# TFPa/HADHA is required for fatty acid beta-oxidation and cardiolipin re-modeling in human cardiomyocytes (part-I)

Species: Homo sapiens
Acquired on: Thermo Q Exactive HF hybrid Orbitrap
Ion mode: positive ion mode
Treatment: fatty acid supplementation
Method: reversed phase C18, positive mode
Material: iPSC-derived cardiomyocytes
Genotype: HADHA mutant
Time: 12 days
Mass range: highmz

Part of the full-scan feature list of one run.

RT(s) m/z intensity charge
653 1887.5743 5.1e4 -
653 1862.5574 4.9e4 -
653 1860.5540 4.7e4 -
653 1902.5394 7.1e4 1
653 1786.5917 5.7e5 -
653 1724.5284 2.7e5 1
653 1961.5066 5.7e4 -
653 1963.5072 4.3e4 1
654 1756.5378 8.0e4 -
655 1776.5615 6.0e5 -
655 1785.5876 5.0e5 -
655 1750.5457 4.9e5 1
655 1778.5687 4.5e5 1
655 1865.6495 3.9e5 1
655 1811.6047 3.5e5 1
655 1771.6087 8.9e4 1
655 1691.5456 8.8e4 1
655 1745.5907 8.5e4 1
655 1928.5575 7.1e4 1
655 1775.5939 6.7e4 -
655 1931.5659 6.0e4 1
655 1955.5826 5.9e4 -
655 1988.5248 5.7e4 -
655 1784.5694 4.6e4 -
655 1656.5027 4.6e4 1
655 1707.5351 4.5e4 1
655 1754.5352 1.4e5 1
655 1718.5639 1.0e5 1
655 1809.5772 8.3e4 -
655 1894.6579 7.2e4 -
655 1806.5664 2.5e5 1
655 1891.6655 2.2e5 1
655 1900.6326 1.5e5 1
655 1805.5871 1.3e5 -
655 1717.5589 9.0e4 -
655 1919.6867 6.9e4 -
655 1837.6266 5.8e4 1
655 1687.5019 5.0e4 -
655 1810.5900 5.0e4 -
656 1682.5192 6.7e4 1
656 1712.5172 5.6e4 1
656 1802.5758 4.1e5 1
656 1832.5871 1.8e5 1
656 1956.5849 6.3e4 1
656 1926.6493 5.8e4 -
656 1858.6065 5.8e4 1
656 1797.6237 5.5e4 1
656 1686.4994 5.0e4 -
657 1917.6816 7.6e4 1
657 1860.6139 4.5e4 -
657 1922.6343 3.2e5 1
658 1948.6518 8.4e4 1
658 1878.6172 5.0e4 -
658 1854.6036 1.4e5 -
658 1852.5945 1.3e5 -
659 1774.5401 4.8e4 1
659 1801.5648 1.8e5 -
659 1853.5972 1.8e5 -
659 1826.5776 1.8e5 1
659 1879.6171 7.2e4 -
661 1575.4295 1.4e5 1
661 1573.4312 1.3e5 -
662 1574.4299 1.5e5 -
662 1572.4303 8.5e4 -
662 1324.0670 5.6e4 1
663 1855.6101 9.4e4 1
663 1880.6221 5.6e4 1
663 1829.5983 2.0e5 1
664 1847.6038 5.4e5 -
664 1768.5518 2.8e5 1
664 1248.0334 4.7e4 1
664 1794.5678 6.6e5 1
664 1274.0488 9.2e4 1
664 1300.0632 5.6e4 1
665 1779.5804 5.3e5 -
665 1789.6191 3.1e5 1
665 1804.5898 3.0e5 -
665 1777.5657 2.1e5 -
665 1751.5446 1.8e5 -
665 1841.6488 1.5e5 1
665 1763.6024 1.1e5 1
665 1809.5932 8.8e4 1
665 1782.5798 8.4e4 1
665 1724.5311 5.8e4 1
665 1901.6463 5.4e4 -
665 1862.4706 5.1e4 1
665 1815.6361 2.5e5 1
665 1451.9888 5.8e4 1
666 1687.5693 6.1e5 1
666 1778.5778 4.8e5 -
666 1829.5264 3.5e5 1
666 1780.5853 3.1e5 -
666 1805.6022 2.9e5 -
666 1801.6133 2.6e5 -
666 1803.5071 2.0e5 -
666 1786.5404 1.5e5 1
666 1760.5282 1.5e5 1
666 1750.5499 1.4e5 -
666 1814.5610 1.2e5 -
666 1734.5100 1.0e5 1
666 1868.6644 1.0e5 -
666 1808.5930 8.4e4 -
666 1913.5011 6.3e4 -
666 1894.6763 4.8e4 1
666 1449.9746 4.7e4 -
666 1469.0154 4.4e4 1
666 1886.4812 5.4e4 1
666 1835.6029 4.7e4 -
666 1889.4845 7.6e4 1
666 1828.5206 2.3e5 -
666 1831.5158 1.8e5 1
666 1812.5528 1.6e5 -
666 1802.4909 1.5e5 -
666 1839.5674 1.4e5 -
666 1788.5477 1.4e5 -
666 1740.8153 1.2e5 -
666 1804.5040 1.2e5 -
666 1745.8295 9.6e4 1
666 1696.5464 9.2e4 -
666 1770.8495 9.1e4 1
666 1765.8943 6.7e4 1
666 1739.8691 6.0e4 1
666 1691.5767 5.8e4 -
666 1916.5040 5.3e4 -
666 1802.6342 5.6e4 -
667 1833.5356 5.5e4 -
667 1840.5712 9.9e4 -
667 1744.8305 8.8e4 -
667 1859.5546 5.9e4 -
668 1795.6532 4.3e5 -
668 1854.5415 1.9e5 1
668 1723.5815 1.8e5 1
668 1813.5584 1.7e5 -
668 1797.8090 1.1e5 -
668 1776.6014 9.8e4 -
668 1880.5573 9.5e4 1
668 1888.4889 8.9e4 -
668 1797.8724 7.9e4 -
668 1750.5854 7.6e4 -
668 1789.5438 6.8e4 -
668 1864.5768 5.9e4 1
668 1912.5014 5.4e4 1
668 1771.9322 4.6e4 -
668 1861.4704 4.5e4 -
669 1843.6607 3.7e5 1
669 1696.5737 1.7e5 1
669 1838.5618 1.1e5 -
669 1669.5566 5.3e4 1
669 1275.0508 5.0e4 -
669 1938.5119 4.7e4 -
669 1700.5294 3.8e5 1
669 1674.5125 1.4e5 1
669 1869.6796 1.2e5 -
669 1300.0649 9.4e4 -
669 1940.5202 9.1e4 1
669 1890.4900 6.1e4 -
669 1973.4650 5.6e4 1
669 1907.5743 4.6e4 1
670 1726.5452 5.2e5 1
670 1301.0673 6.3e4 1
670 1939.5182 4.4e4 -
670 1752.5609 4.3e5 1
671 1874.6340 3.4e5 1
671 1804.5943 2.0e5 1
671 1871.6851 7.5e4 -
671 1588.4200 1.8e5 1
671 1562.4041 1.8e5 1
671 1614.4357 1.6e5 1
671 1830.6140 1.2e5 1
671 1536.3879 1.1e5 1
671 1857.6346 7.3e4 -
671 1518.3757 5.7e4 1
671 1492.3622 4.6e4 1
672 1544.3930 5.6e4 1
672 1354.2370 2.7e5 1
672 1349.2819 1.8e5 1
672 1328.2212 6.2e5 1
672 1406.2674 2.3e5 1
672 1401.3129 1.9e5 1
672 1306.2393 9.1e4 -
672 1640.4506 8.0e4 1
673 1432.2831 6.2e5 1
673 1427.3282 4.9e5 1
673 1323.2661 3.9e5 1
673 1980.8381 9.4e4 1
673 1358.2691 8.9e4 1
673 1684.5278 4.6e4 1
673 1307.2429 9.0e4 1
674 1468.3613 6.4e4 1
674 1520.3938 1.9e5 1
674 1494.3772 1.4e5 1
674 1724.6121 8.2e4 -
675 1676.5375 5.3e4 -
675 1667.4683 5.1e4 1
675 1754.5768 6.2e5 1
675 1712.5658 5.9e5 1
675 1729.5645 3.8e5 1
675 1833.6278 3.4e5 1
675 1634.5197 3.0e5 1
675 1681.5961 2.8e5 1
675 1900.6502 2.7e5 1
675 1655.5804 2.4e5 1
675 1546.4092 2.2e5 1
675 1572.4259 1.9e5 1
675 1703.5488 1.8e5 1
675 1707.6123 1.6e5 1
675 1775.6389 1.6e5 1
675 1749.6234 1.3e5 1
675 1926.6665 1.3e5 1
675 1801.6546 1.2e5 1
675 1870.6830 1.1e5 -
675 1629.5648 1.0e5 1
675 1646.4470 8.8e4 1
675 1895.6984 7.1e4 1
675 1723.6076 6.9e4 -
675 1677.5374 6.1e4 1
675 1725.6149 5.0e4 1
675 1878.6501 5.0e4 -
675 1608.5039 4.3e4 1
676 1827.6704 4.8e4 1
676 1835.6347 9.5e4 -
676 1711.5484 8.6e4 -
676 1664.5471 7.1e4 -
676 1232.0412 6.2e4 -
676 1811.6153 5.1e4 -
676 1599.4448 5.1e4 1
676 1732.5903 4.3e4 -
677 1953.6859 5.6e4 -
677 1832.6236 2.9e5 -
677 1738.5791 1.9e5 1
677 1690.5640 1.1e5 1
677 1716.5709 1.1e5 1
677 1710.5397 6.8e4 -
677 1258.0562 6.0e4 -
677 1836.6309 5.8e4 -
677 1733.6287 4.7e4 -
677 1598.4406 4.2e4 -
677 1742.5809 6.4e4 1
677 1858.6379 1.3e5 1
677 1736.5654 1.2e5 1
677 1764.5921 9.3e4 1
677 1233.0436 5.4e4 -
677 1259.0599 5.1e4 -
677 1837.6275 4.7e4 1
677 1954.6888 4.7e4 -
677 1952.6844 4.5e4 -
678 1856.6248 5.8e4 -
678 1762.5847 9.8e4 1
679 1788.6024 4.7e4 1
685 1791.6229 4.5e4 1
686 1876.6435 5.3e4 1
686 1902.6658 4.7e4 1
687 1851.6332 5.7e4 -
687 1878.6647 5.0e5 1
687 1847.6947 4.3e5 1
687 1808.6247 3.4e5 1
687 1834.6422 3.0e5 1
687 1302.0818 1.7e5 1
687 1873.7102 1.7e5 1
687 1751.6007 1.7e5 -
687 1860.6601 1.6e5 1
687 1276.0657 9.8e4 1
687 1328.0981 9.0e4 1
687 1720.4651 8.1e4 1
687 1882.6846 7.6e4 1
687 1885.5889 6.7e4 -
687 1887.6781 6.2e4 1
687 1816.6055 6.1e4 -
687 1842.6079 5.7e4 1
687 1806.6152 5.1e4 1
687 1778.6230 2.1e5 1
687 1745.6421 1.7e5 1
687 1773.6684 7.4e4 -
687 1818.5986 5.7e4 -
687 1790.5813 4.4e4 1
689 1769.6492 6.7e5 1
689 1748.5879 4.8e5 1
689 1743.6334 2.1e5 1
689 1881.6754 2.0e5 -
689 1904.6791 1.6e5 1
689 1850.7124 1.4e5 -
689 1799.6873 1.1e5 -
689 1817.6013 9.1e4 -
689 1825.6989 8.4e4 -
689 1859.5772 6.6e4 -
689 1907.6939 6.5e4 1
689 1876.7346 5.7e4 1
689 1899.7283 5.2e4 1
689 1574.2706 4.3e4 1
689 1944.5518 4.2e4 -
690 1645.4856 2.2e5 1
690 1906.6893 1.5e5 -
690 1752.6212 7.3e4 -
690 1930.6981 4.9e4 -
690 1592.4518 3.7e5 1
690 1618.4674 5.2e5 1
690 1756.5938 2.2e5 1
690 1782.6085 2.1e5 1
690 1644.4823 1.8e5 -
690 1730.5776 1.5e5 1
690 1931.7033 5.9e4 1
691 1704.5631 4.4e4 1
693 1671.5027 7.5e4 1
693 1574.4415 2.2e5 1
693 1548.4231 2.0e5 1
693 1600.4576 7.5e4 1
693 1696.5139 4.3e4 1
694 1494.2684 4.2e5 1
694 1670.4949 9.4e4 -
694 1420.3348 8.5e4 -
694 1521.2926 6.9e4 1
694 1442.3307 5.1e4 -
694 1505.3022 1.2e5 1
695 1501.9768 1.1e5 -
695 1418.3472 6.5e5 1
695 1432.0916 4.1e5 -
695 1452.2907 3.1e5 1
695 1436.1016 2.4e5 -
695 1498.2873 2.0e5 -
695 1367.4896 1.9e5 -
695 1504.2995 1.6e5 -
695 1877.6984 1.9e5 1
696 1499.8121 1.7e5 -
696 1441.3242 4.9e5 -
696 1432.6340 4.1e5 1
696 1457.3714 2.2e5 1
696 1787.6414 1.8e5 -
696 1545.4797 3.7e5 -
696 1879.7096 2.1e5 -
697 1433.1942 3.9e5 -
697 1795.4880 1.7e5 1
697 1498.2856 1.4e5 1
697 1573.5080 2.1e5 -
698 1546.4903 4.2e5 1
698 1571.5011 3.0e5 -
698 1433.6334 1.5e5 -
698 1788.6505 9.2e4 -
698 1433.0946 1.3e5 -
698 1550.4400 5.5e5 1
698 1572.5043 3.4e5 -
698 1407.3543 2.1e5 -
698 1797.4774 1.9e5 1
698 1717.5938 1.8e5 -
698 1505.3036 1.1e5 -
698 1691.5787 1.0e5 -
698 1794.4875 9.9e4 -
698 1455.2884 8.7e4 -
699 1405.3416 3.6e5 -
699 1495.2735 3.1e5 -
699 1602.4679 1.5e5 1
699 1442.3265 1.0e5 -
699 1421.3486 5.9e4 -
699 1712.6424 4.4e4 -
699 1483.3950 7.4e4 -
700 1406.3470 3.7e5 -
700 1579.4666 2.1e5 -
700 1497.2799 2.0e5 -
700 1716.5908 1.1e5 -
700 1504.2998 1.0e5 -
700 1437.1473 8.8e4 -
700 1521.2909 8.3e4 1
700 1692.5895 7.1e4 -
700 1718.6059 7.0e4 -
700 1408.3504 7.0e4 -
700 1506.3074 6.6e4 -
700 1548.4889 5.7e4 -
700 1554.4529 5.0e4 -
700 1604.4719 9.0e4 1
700 1436.5266 8.1e4 1
700 1413.3116 4.4e4 -
700 1484.3897 8.3e4 1
700 1742.6109 5.6e4 1
701 1580.4656 5.1e4 -
701 1410.3015 2.1e5 1
701 1488.3442 7.8e4 1
704 1450.3314 2.2e5 1
704 1445.3758 8.0e4 1
706 1672.5171 7.1e4 1
706 1453.3490 5.0e4 -
706 1891.7090 4.7e4 1
707 1910.7223 1.2e5 -
707 1934.7312 7.8e4 -
707 1646.5016 7.4e4 1
707 1936.7389 7.4e4 -
707 1675.5330 4.3e4 -
707 1356.1317 4.3e4 -
708 1911.7246 5.4e4 1
708 1882.7008 1.6e5 1
708 1856.6851 1.4e5 1
708 1908.7157 1.2e5 1
708 1830.6694 9.7e4 1
708 1935.7355 9.7e4 -
708 1620.4854 8.2e4 1
708 1648.5124 7.8e4 1
708 1869.5092 6.5e4 1
708 1537.2222 6.3e4 -
708 1877.7471 4.9e4 1
708 1851.7325 4.8e4 1
708 1305.1031 4.2e4 -
708 1804.6539 4.2e4 1
